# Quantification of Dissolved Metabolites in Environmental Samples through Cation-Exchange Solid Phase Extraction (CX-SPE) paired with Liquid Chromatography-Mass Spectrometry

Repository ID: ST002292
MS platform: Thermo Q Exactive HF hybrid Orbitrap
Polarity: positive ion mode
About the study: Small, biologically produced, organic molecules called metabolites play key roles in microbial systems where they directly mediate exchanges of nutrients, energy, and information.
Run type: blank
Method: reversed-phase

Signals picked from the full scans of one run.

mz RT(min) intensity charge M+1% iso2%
295.227 10.82 6.9e5 1 22 -
111.021 10.86 3.9e5 - - -
526.432 10.91 4.9e5 1 31 -
482.406 10.93 7.6e5 1 26 5
91.055 10.94 7.7e5 1 8 -
335.126 10.94 7.7e5 1 19 -
313.144 10.94 3.4e6 1 20 2
149.024 10.94 2.2e6 1 7 -
358.202 10.94 1.7e6 1 21 2
438.380 10.95 8.7e5 1 28 -
394.353 10.97 6.5e5 1 25 -
111.021 11.01 4.0e5 - - -
252.139 11.04 1.0e6 2 30 -
453.234 11.04 9.2e5 1 26 4
104.031 11.06 8.4e5 - - -
111.021 11.17 4.0e5 - - -
306.291 11.18 7.5e5 1 20 -
102.014 11.30 4.8e5 - - -
306.291 11.31 1.5e6 1 21 2
390.286 11.33 5.0e5 1 17 -
303.232 11.36 4.1e5 1 17 -
102.533 11.41 4.9e5 - - -
111.021 11.44 4.2e5 - - -
102.014 11.45 4.3e5 - - -
149.024 11.48 5.5e5 - - -
102.014 11.56 4.1e5 - - -
256.264 11.59 4.1e5 1 17 -
180.045 11.60 2.6e6 - - -
149.024 11.62 5.2e5 - - -
208.040 11.64 3.3e6 - - -
102.034 11.65 3.1e7 - - -
111.021 11.72 4.3e5 - - -
283.264 11.82 4.0e5 1 18 -
111.021 11.87 4.0e5 - - -
420.333 11.89 1.3e6 1 23 3
425.288 11.89 1.1e6 1 23 4
111.021 11.93 4.2e5 - - -
409.265 12.01 1.2e6 1 22 3
383.265 12.01 7.9e5 1 21 -
111.021 12.01 4.6e5 - - -
